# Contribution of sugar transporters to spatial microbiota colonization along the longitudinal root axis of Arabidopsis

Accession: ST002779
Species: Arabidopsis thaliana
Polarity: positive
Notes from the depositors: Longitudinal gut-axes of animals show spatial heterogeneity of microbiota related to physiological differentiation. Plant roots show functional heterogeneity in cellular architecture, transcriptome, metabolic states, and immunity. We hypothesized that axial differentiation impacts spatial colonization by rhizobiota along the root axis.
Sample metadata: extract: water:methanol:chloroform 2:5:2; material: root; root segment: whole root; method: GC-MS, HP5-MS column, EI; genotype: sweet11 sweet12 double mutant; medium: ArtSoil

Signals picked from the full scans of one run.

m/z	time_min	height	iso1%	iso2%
100.0	8.44	3.6e3	-	-
113.1	8.44	2.9e3	-	-
114.0	8.45	1.8e3	-	-
158.0	8.45	1.6e3	-	-
116.0	8.45	1.1e4	-	-
144.0	8.45	2.3e3	-	-
233.9	8.45	1.3e3	-	-
219.1	8.45	1.7e3	19	-
141.1	8.45	1.4e3	-	-
85.1	8.46	5.7e3	-	-
99.0	8.46	2.3e3	-	-
159.0	8.46	2.0e3	-	-
109.0	8.46	1.4e3	-	-
129.0	8.46	7.1e3	-	-
145.1	8.46	4.3e3	-	-
67.0	8.46	2.4e3	-	-
157.0	8.46	2.3e3	-	-
83.0	8.46	1.6e3	-	-
173.0	8.47	1.7e3	-	-
314.0	8.48	1.5e3	-	-
136.0	8.49	1.5e3	-	-
98.1	8.49	2.9e3	-	-
125.0	8.50	2.5e3	-	-
70.0	8.50	3.9e3	-	-
97.0	8.50	2.3e3	-	-
265.0	8.50	1.6e3	27	-
171.1	8.51	4.2e3	21	-
211.0	8.51	2.6e3	-	-
112.0	8.52	1.2e3	-	-
186.0	8.52	3.1e3	-	-
82.0	8.52	1.3e3	-	-
165.0	8.53	2.7e3	20	-
215.1	8.53	1.6e3	-	-
142.9	8.54	1.5e3	-	-
188.0	8.57	1.6e3	-	-
133.0	8.57	7.7e3	-	-
262.1	8.57	5.4e3	-	-
117.0	8.57	4.2e3	-	-
101.0	8.57	3.5e3	-	-
114.0	8.57	3.2e3	-	-
172.0	8.57	2.6e3	-	-
263.1	8.57	1.7e3	-	-
87.9	8.57	1.5e3	-	-
87.0	8.58	2.7e3	-	-
189.0	8.58	2.1e3	-	-
144.0	8.58	1.9e3	-	-
259.0	8.58	4.6e3	24	14
128.0	8.58	2.8e3	-	-
360.0	8.58	1.5e3	16	-
136.0	8.58	1.4e3	-	-
271.0	8.58	1.3e3	-	-
180.0	8.59	3.0e3	-	-
201.1	8.61	3.5e3	17	-
232.1	8.62	2.7e3	25	16
260.1	8.62	1.3e3	-	-
258.0	8.63	1.6e3	-	-
173.1	8.65	6.1e3	-	-
156.1	8.65	5.0e3	-	-
155.1	8.65	3.0e3	-	-
97.0	8.65	2.1e3	-	-
85.1	8.65	1.1e4	-	-
128.0	8.65	4.3e3	-	-
98.0	8.65	1.7e3	-	-
126.0	8.65	7.4e3	-	-
293.1	8.65	4.6e3	-	-
84.0	8.65	4.5e3	-	-
99.0	8.65	3.7e3	-	-
82.0	8.65	1.9e3	-	-
174.0	8.65	1.8e3	-	-
124.8	8.65	1.2e3	-	-
203.0	8.66	1.1e4	-	-
101.0	8.66	7.6e3	-	-
217.1	8.66	6.1e3	-	-
88.0	8.66	3.0e3	-	-
96.0	8.66	2.9e3	-	-
83.0	8.66	2.3e3	-	-
294.1	8.66	1.7e3	-	-
171.0	8.66	1.6e3	-	-
184.9	8.66	1.6e3	-	-
89.0	8.66	1.1e4	-	-
175.0	8.66	8.8e3	-	-
70.0	8.66	7.7e3	-	-
373.1	8.66	7.4e3	35	22
297.1	8.66	6.5e3	-	-
113.0	8.66	6.4e3	-	-
90.9	8.66	5.7e3	-	-
102.0	8.66	5.7e3	-	-
106.0	8.66	4.7e3	-	-
237.0	8.66	4.2e3	-	-
359.0	8.66	2.9e3	35	22
143.0	8.66	2.8e3	-	-
92.0	8.66	2.2e3	-	-
295.0	8.66	1.9e3	-	-
81.0	8.66	1.8e3	-	-
112.0	8.66	1.6e3	-	-
95.0	8.66	1.5e3	-	-
120.0	8.66	1.0e4	-	-
176.0	8.66	7.0e3	-	-
161.0	8.66	6.6e3	-	-
287.0	8.66	6.4e3	17	6
